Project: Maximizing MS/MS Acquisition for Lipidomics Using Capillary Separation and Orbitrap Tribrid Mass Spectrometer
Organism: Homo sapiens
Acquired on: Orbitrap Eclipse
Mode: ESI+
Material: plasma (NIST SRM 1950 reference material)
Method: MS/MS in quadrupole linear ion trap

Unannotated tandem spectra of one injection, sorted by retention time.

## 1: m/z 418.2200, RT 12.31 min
mz[119.0980] = 1.000; mz[120.1151] = 0.941; mz[121.0620] = 0.297; mz[122.0591] = 0.043

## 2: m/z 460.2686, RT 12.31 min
mz[119.0090] = 1.000; mz[120.0640] = 0.521; mz[135.1151] = 0.222; mz[136.1120] = 0.116; mz[227.0211] = 0.098; mz[225.0490] = 0.061; mz[416.0540] = 0.058; mz[148.9521] = 0.054; mz[241.0890] = 0.049; mz[166.9890] = 0.043

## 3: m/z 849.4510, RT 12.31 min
mz[119.0950] = 1.000; mz[120.0580] = 0.654; mz[135.1280] = 0.198; mz[437.1390] = 0.158; mz[416.0790] = 0.117; mz[136.1521] = 0.095; mz[415.2120] = 0.086; mz[442.4531] = 0.076; mz[416.9890] = 0.075; mz[137.1070] = 0.072; mz[106.9930] = 0.069; mz[282.8320] = 0.054; mz[659.1970] = 0.041

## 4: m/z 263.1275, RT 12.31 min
mz[133.0320] = 1.000; mz[113.1330] = 0.741; mz[83.0321] = 0.716; mz[95.0260] = 0.571; mz[68.9790] = 0.549; mz[57.0230] = 0.544; mz[54.9030] = 0.469; mz[84.9960] = 0.465; mz[71.0150] = 0.420; mz[111.1171] = 0.352; mz[107.0780] = 0.346; mz[221.0340] = 0.336; mz[135.1280] = 0.301; mz[119.0730] = 0.282; mz[66.9961] = 0.270; mz[145.0430] = 0.265; mz[123.0091] = 0.241; mz[81.0070] = 0.223; mz[199.2490] = 0.208; mz[161.1890] = 0.189; mz[245.0750] = 0.184; mz[217.1821] = 0.182; mz[121.1470] = 0.181; mz[156.9921] = 0.169; mz[234.9931] = 0.156; mz[203.0871] = 0.155; mz[173.1021] = 0.150; mz[109.1081] = 0.141; mz[159.0630] = 0.135; mz[164.9271] = 0.135; mz[185.0040] = 0.127; mz[181.1961] = 0.122; mz[105.1090] = 0.117; mz[99.0170] = 0.116; mz[149.1190] = 0.112; mz[129.1030] = 0.112

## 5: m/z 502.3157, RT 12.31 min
mz[88.0981] = 1.000; mz[89.0851] = 0.190; mz[120.1090] = 0.070

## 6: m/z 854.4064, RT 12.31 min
mz[439.2320] = 1.000; mz[438.2050] = 0.801; mz[440.1891] = 0.512; mz[437.2280] = 0.380; mz[119.0711] = 0.183; mz[132.9410] = 0.064

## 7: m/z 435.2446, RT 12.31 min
mz[119.1031] = 1.000; mz[120.1391] = 0.892; mz[135.0760] = 0.305; mz[136.1290] = 0.292; mz[121.0900] = 0.291; mz[137.1160] = 0.134; mz[418.2031] = 0.071; mz[99.0001] = 0.050; mz[69.0070] = 0.045; mz[284.2191] = 0.045; mz[130.0590] = 0.044; mz[138.0831] = 0.043

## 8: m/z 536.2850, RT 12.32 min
mz[299.0040] = 1.000; mz[122.1141] = 0.726; mz[415.0320] = 0.355; mz[167.0090] = 0.187; mz[149.0590] = 0.150; mz[281.0190] = 0.139; mz[345.0000] = 0.107; mz[104.1361] = 0.098; mz[536.2900] = 0.096; mz[239.1340] = 0.095; mz[359.0200] = 0.091; mz[223.1120] = 0.074; mz[503.1151] = 0.055; mz[119.1580] = 0.050; mz[340.9730] = 0.049; mz[221.0660] = 0.049; mz[73.0670] = 0.046

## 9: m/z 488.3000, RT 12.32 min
mz[119.1141] = 1.000; mz[74.0561] = 0.491; mz[119.9960] = 0.399; mz[135.1000] = 0.193; mz[75.0851] = 0.152; mz[136.0910] = 0.101; mz[133.0780] = 0.077; mz[102.0831] = 0.066; mz[99.0490] = 0.063; mz[121.0721] = 0.062; mz[416.1301] = 0.061

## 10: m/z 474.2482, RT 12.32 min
mz[119.0591] = 1.000; mz[59.9880] = 0.402; mz[120.1210] = 0.268; mz[135.0780] = 0.134; mz[135.9850] = 0.078; mz[60.9930] = 0.076; mz[132.9951] = 0.052

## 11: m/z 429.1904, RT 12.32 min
mz[216.0730] = 1.000; mz[119.0650] = 0.917; mz[133.0900] = 0.562; mz[360.0050] = 0.420; mz[134.0510] = 0.275; mz[123.0471] = 0.202; mz[99.0261] = 0.157; mz[135.0500] = 0.152; mz[359.0010] = 0.138; mz[91.0360] = 0.106; mz[72.9800] = 0.090; mz[176.0940] = 0.083; mz[120.1451] = 0.069; mz[208.7960] = 0.069; mz[145.0000] = 0.068; mz[84.0181] = 0.067; mz[166.9281] = 0.065; mz[278.9670] = 0.063; mz[204.9840] = 0.061; mz[129.0010] = 0.058; mz[279.3230] = 0.056; mz[97.0421] = 0.052; mz[202.1970] = 0.051; mz[102.0540] = 0.047; mz[412.4050] = 0.047; mz[149.0660] = 0.046; mz[139.0881] = 0.046; mz[412.0660] = 0.045; mz[203.9651] = 0.045; mz[158.8950] = 0.043; mz[341.1770] = 0.041

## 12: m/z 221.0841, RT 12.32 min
mz[148.9541] = 1.000; mz[73.0411] = 0.253; mz[91.0780] = 0.210; mz[93.1300] = 0.112; mz[208.9261] = 0.104; mz[74.9630] = 0.088; mz[121.1250] = 0.071; mz[208.0680] = 0.057; mz[57.0730] = 0.052; mz[144.9820] = 0.051; mz[205.1581] = 0.050; mz[181.0540] = 0.046; mz[107.1060] = 0.045; mz[95.0770] = 0.044; mz[163.0260] = 0.041

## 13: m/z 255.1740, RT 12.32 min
mz[255.1770] = 1.000; mz[199.1310] = 0.370; mz[57.0370] = 0.289; mz[195.0960] = 0.238; mz[237.1100] = 0.157; mz[68.9781] = 0.133; mz[54.9840] = 0.131; mz[157.0701] = 0.127; mz[97.0730] = 0.123; mz[83.0020] = 0.121; mz[109.0150] = 0.115; mz[121.0291] = 0.113; mz[81.0080] = 0.107; mz[71.0560] = 0.106; mz[213.1080] = 0.099; mz[227.1480] = 0.077; mz[125.1560] = 0.075; mz[85.0591] = 0.068; mz[209.0840] = 0.066; mz[171.1280] = 0.064; mz[181.1710] = 0.057; mz[111.0620] = 0.057; mz[152.9690] = 0.052; mz[177.1110] = 0.052; mz[197.0660] = 0.051; mz[167.0640] = 0.050; mz[119.0660] = 0.048; mz[138.9090] = 0.048; mz[185.1250] = 0.048; mz[151.1800] = 0.048; mz[210.9671] = 0.047; mz[179.0551] = 0.047; mz[175.0460] = 0.041; mz[163.0440] = 0.041; mz[142.0920] = 0.041; mz[101.0840] = 0.038

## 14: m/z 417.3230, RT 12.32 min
mz[120.0480] = 1.000; mz[121.0260] = 0.257

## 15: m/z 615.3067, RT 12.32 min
mz[119.1341] = 1.000; mz[201.1171] = 0.232; mz[569.2960] = 0.198; mz[135.0230] = 0.192; mz[132.9500] = 0.084; mz[597.2020] = 0.083; mz[281.1840] = 0.071; mz[501.1920] = 0.069; mz[129.1490] = 0.062; mz[533.0831] = 0.056; mz[159.0811] = 0.051; mz[237.1340] = 0.049; mz[279.1781] = 0.045; mz[495.1950] = 0.044; mz[555.2961] = 0.043; mz[437.1971] = 0.042; mz[225.1970] = 0.042; mz[612.9800] = 0.041

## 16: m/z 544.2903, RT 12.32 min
mz[130.1010] = 1.000; mz[119.0280] = 0.505; mz[135.0070] = 0.138; mz[129.0581] = 0.100; mz[102.0801] = 0.091; mz[133.1040] = 0.073; mz[415.2910] = 0.055; mz[438.2521] = 0.055; mz[71.0820] = 0.049; mz[381.3351] = 0.047

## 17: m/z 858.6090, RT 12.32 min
mz[553.1801] = 1.000; mz[724.5861] = 0.479; mz[119.1100] = 0.473; mz[462.7501] = 0.418; mz[437.4160] = 0.355; mz[443.1620] = 0.345; mz[567.6990] = 0.313; mz[444.2490] = 0.305; mz[415.3840] = 0.287; mz[434.1910] = 0.281; mz[97.1131] = 0.255; mz[784.8290] = 0.255; mz[724.2491] = 0.253; mz[822.5950] = 0.246; mz[95.0350] = 0.233; mz[495.1860] = 0.232; mz[590.1900] = 0.214; mz[628.9551] = 0.214; mz[780.7690] = 0.207; mz[353.0280] = 0.193; mz[561.3000] = 0.184; mz[121.0660] = 0.182; mz[840.3460] = 0.181; mz[535.1461] = 0.174; mz[363.0871] = 0.166; mz[438.0550] = 0.163; mz[238.9060] = 0.162; mz[186.9050] = 0.161; mz[553.6610] = 0.156; mz[339.3790] = 0.155; mz[619.4700] = 0.148; mz[670.3580] = 0.140; mz[741.3240] = 0.136; mz[158.0050] = 0.131; mz[528.9390] = 0.125; mz[735.1180] = 0.125

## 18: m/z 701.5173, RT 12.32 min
mz[286.3510] = 1.000; mz[268.2950] = 0.789; mz[287.1770] = 0.399; mz[269.1750] = 0.339; mz[239.0421] = 0.250; mz[239.9420] = 0.247; mz[371.2110] = 0.223; mz[223.0271] = 0.218; mz[220.8470] = 0.213; mz[437.0651] = 0.186; mz[240.9181] = 0.140; mz[285.0741] = 0.139; mz[227.0130] = 0.134; mz[123.0631] = 0.132; mz[296.0021] = 0.127; mz[299.0320] = 0.126; mz[73.0270] = 0.117; mz[222.0021] = 0.116; mz[224.9760] = 0.113; mz[240.2670] = 0.113; mz[221.2190] = 0.102; mz[372.2510] = 0.098; mz[225.9920] = 0.097; mz[311.2850] = 0.095; mz[149.1231] = 0.095; mz[683.3270] = 0.084; mz[216.1240] = 0.084; mz[295.0520] = 0.082; mz[90.9790] = 0.081; mz[297.9960] = 0.078; mz[356.2641] = 0.078; mz[370.3011] = 0.077; mz[242.0670] = 0.065; mz[655.4850] = 0.063; mz[150.9700] = 0.061; mz[379.1151] = 0.058

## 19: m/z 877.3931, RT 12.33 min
mz[437.4580] = 1.000; mz[462.1991] = 0.755; mz[437.0090] = 0.439; mz[858.3660] = 0.408; mz[403.2690] = 0.285; mz[462.6691] = 0.257; mz[579.0680] = 0.228; mz[608.3030] = 0.227; mz[361.2710] = 0.225; mz[119.1280] = 0.185; mz[546.9120] = 0.175; mz[802.1021] = 0.174; mz[582.8301] = 0.167; mz[379.9791] = 0.165; mz[330.1011] = 0.164; mz[327.0951] = 0.164; mz[599.4470] = 0.145; mz[760.3500] = 0.140; mz[323.0781] = 0.139; mz[668.8610] = 0.134; mz[665.5310] = 0.132; mz[735.5920] = 0.131; mz[836.8431] = 0.125; mz[416.0560] = 0.123; mz[570.1800] = 0.120; mz[487.0610] = 0.120; mz[504.3020] = 0.119; mz[633.5400] = 0.113; mz[439.3551] = 0.112; mz[301.0760] = 0.112; mz[823.0080] = 0.110; mz[813.3550] = 0.107; mz[400.2910] = 0.107; mz[670.2830] = 0.107; mz[830.1220] = 0.105; mz[249.1800] = 0.105

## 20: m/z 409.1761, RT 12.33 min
mz[123.0651] = 1.000; mz[155.9870] = 0.887; mz[81.0100] = 0.755; mz[202.0110] = 0.634; mz[392.1790] = 0.506; mz[99.9621] = 0.395; mz[230.1960] = 0.388; mz[357.1391] = 0.373; mz[310.0320] = 0.355; mz[272.0380] = 0.349; mz[109.0451] = 0.332; mz[184.1760] = 0.327; mz[393.3481] = 0.320; mz[287.0700] = 0.302; mz[284.7610] = 0.297; mz[350.0850] = 0.280; mz[229.8950] = 0.259; mz[145.1720] = 0.258; mz[124.0810] = 0.251; mz[216.0531] = 0.248; mz[55.9411] = 0.246; mz[260.9501] = 0.245; mz[135.1050] = 0.222; mz[217.1090] = 0.221; mz[88.0770] = 0.219; mz[102.1330] = 0.218; mz[304.2220] = 0.206; mz[375.3300] = 0.199; mz[358.3441] = 0.198; mz[366.1320] = 0.196; mz[270.9491] = 0.196; mz[231.0230] = 0.195; mz[247.0161] = 0.190; mz[260.1860] = 0.190; mz[165.1650] = 0.189; mz[242.8420] = 0.187

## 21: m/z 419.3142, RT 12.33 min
mz[287.0800] = 1.000; mz[172.1650] = 0.995; mz[171.1250] = 0.976; mz[403.3401] = 0.555; mz[57.0161] = 0.407; mz[152.8591] = 0.318; mz[71.0210] = 0.244; mz[123.0830] = 0.211; mz[151.0261] = 0.205; mz[185.1231] = 0.202; mz[99.1041] = 0.192; mz[361.2410] = 0.177; mz[109.0861] = 0.174; mz[143.0090] = 0.172; mz[86.0700] = 0.164; mz[343.0860] = 0.161; mz[97.0620] = 0.156; mz[149.1390] = 0.154; mz[313.0650] = 0.154; mz[149.9381] = 0.148; mz[289.2791] = 0.148; mz[135.1241] = 0.132; mz[227.0591] = 0.132; mz[121.0200] = 0.130; mz[194.9600] = 0.129; mz[184.2301] = 0.125; mz[210.2260] = 0.124; mz[375.2050] = 0.123; mz[107.0620] = 0.110; mz[393.2870] = 0.110; mz[135.9090] = 0.107; mz[198.9300] = 0.101; mz[345.0441] = 0.099; mz[259.8010] = 0.098; mz[321.0431] = 0.097; mz[292.9020] = 0.095

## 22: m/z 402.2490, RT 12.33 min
mz[224.9660] = 1.000; mz[99.0760] = 0.889; mz[295.1230] = 0.589; mz[239.0150] = 0.572; mz[221.1120] = 0.465; mz[119.0520] = 0.355; mz[299.0240] = 0.232; mz[313.0670] = 0.190; mz[148.9910] = 0.180; mz[167.0390] = 0.149; mz[226.9890] = 0.135; mz[73.0541] = 0.113; mz[91.0841] = 0.096; mz[135.1391] = 0.060; mz[281.0880] = 0.051; mz[54.9801] = 0.041

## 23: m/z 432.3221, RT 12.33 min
mz[135.1700] = 1.000; mz[281.1360] = 0.155; mz[147.0580] = 0.148; mz[415.2050] = 0.070; mz[69.9150] = 0.068

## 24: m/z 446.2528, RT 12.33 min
mz[119.0431] = 1.000; mz[135.1021] = 0.325; mz[99.0070] = 0.104; mz[360.0080] = 0.085; mz[415.1950] = 0.045; mz[69.0410] = 0.042; mz[281.1900] = 0.041

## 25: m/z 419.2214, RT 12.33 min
mz[120.0311] = 1.000; mz[119.0530] = 0.975; mz[148.9391] = 0.779; mz[71.0540] = 0.571; mz[121.0871] = 0.403; mz[85.1080] = 0.391; mz[56.9520] = 0.261; mz[122.0880] = 0.096; mz[166.9870] = 0.051; mz[134.9881] = 0.050

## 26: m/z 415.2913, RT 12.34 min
mz[118.8830] = 1.000; mz[135.0961] = 0.610; mz[133.1780] = 0.422

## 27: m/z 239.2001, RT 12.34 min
mz[221.1171] = 1.000; mz[91.0571] = 0.358; mz[56.9070] = 0.300; mz[73.0020] = 0.289; mz[105.0470] = 0.237; mz[44.9100] = 0.220; mz[109.0770] = 0.166; mz[94.9950] = 0.164; mz[89.0110] = 0.153; mz[123.0791] = 0.149; mz[80.9830] = 0.138; mz[164.9730] = 0.121; mz[197.0910] = 0.114; mz[137.0160] = 0.110; mz[133.0591] = 0.109; mz[69.0930] = 0.103; mz[193.0421] = 0.098; mz[179.1130] = 0.089; mz[119.0571] = 0.089; mz[83.0281] = 0.087; mz[163.1100] = 0.081; mz[54.9710] = 0.080; mz[147.0670] = 0.078; mz[149.0381] = 0.075; mz[85.0701] = 0.073; mz[121.0650] = 0.063; mz[183.1281] = 0.063; mz[161.0981] = 0.063; mz[151.0790] = 0.058; mz[211.0510] = 0.052; mz[168.9821] = 0.045; mz[206.9980] = 0.044; mz[140.9701] = 0.041

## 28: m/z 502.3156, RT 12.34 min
mz[88.0471] = 1.000; mz[90.1261] = 0.953; mz[119.0851] = 0.583; mz[89.0291] = 0.304; mz[120.0780] = 0.105; mz[135.1261] = 0.080; mz[72.0010] = 0.047; mz[299.9341] = 0.044; mz[290.1970] = 0.042

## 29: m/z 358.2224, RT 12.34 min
mz[99.0530] = 1.000; mz[191.0851] = 0.800; mz[161.0630] = 0.167; mz[269.1140] = 0.142; mz[135.0371] = 0.098; mz[85.0531] = 0.052; mz[225.1140] = 0.048

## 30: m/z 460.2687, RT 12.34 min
mz[359.0330] = 1.000; mz[429.1300] = 0.313; mz[119.0450] = 0.182; mz[341.0550] = 0.169; mz[72.9530] = 0.122; mz[90.9581] = 0.119; mz[149.0180] = 0.116; mz[166.9790] = 0.106; mz[225.0140] = 0.053; mz[135.0470] = 0.046; mz[223.0610] = 0.043
